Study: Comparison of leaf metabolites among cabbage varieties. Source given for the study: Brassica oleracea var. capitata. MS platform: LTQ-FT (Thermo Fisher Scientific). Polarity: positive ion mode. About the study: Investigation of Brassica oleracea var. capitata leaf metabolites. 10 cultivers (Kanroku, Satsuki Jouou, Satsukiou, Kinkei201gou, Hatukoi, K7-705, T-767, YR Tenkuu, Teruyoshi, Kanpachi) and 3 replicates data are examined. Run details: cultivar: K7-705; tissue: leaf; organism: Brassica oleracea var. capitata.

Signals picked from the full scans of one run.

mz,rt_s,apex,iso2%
811.376,1350,2.0e4,-
223.569,1350,9.4e3,-
224.185,1351,2.0e4,-
812.419,1351,1.3e4,-
612.289,1351,8.5e3,-
1132.735,1353,8.6e3,-
235.183,1359,5.3e4,-
324.207,1359,1.1e4,-
382.029,1361,2.3e4,-
598.249,1361,1.5e4,-
142.097,1361,9.6e3,-
540.593,1361,9.1e3,-
818.368,1361,8.5e3,-
1104.702,1361,8.2e3,-
224.185,1363,1.7e4,-
469.353,1365,4.8e4,-
493.116,1365,1.1e4,-
834.408,1365,9.4e3,-
391.284,1365,9.2e3,-
249.206,1368,1.5e4,-
541.281,1369,2.0e4,-
379.043,1369,9.0e3,-
449.982,1371,1.8e4,-
755.085,1372,4.8e4,-
320.111,1372,2.2e4,-
380.037,1372,1.7e4,-
1495.720,1372,1.6e4,-
142.097,1372,1.0e4,-
306.085,1372,1.0e4,-
376.042,1374,4.6e4,-
267.236,1374,1.1e4,-
376.021,1374,8.2e3,-
683.125,1375,3.3e4,-
635.145,1375,2.4e4,-
633.168,1375,2.4e4,-
500.177,1375,2.3e4,-
914.318,1375,2.1e4,-
309.997,1375,1.4e4,-
685.122,1375,1.4e4,-
914.398,1375,9.8e3,-
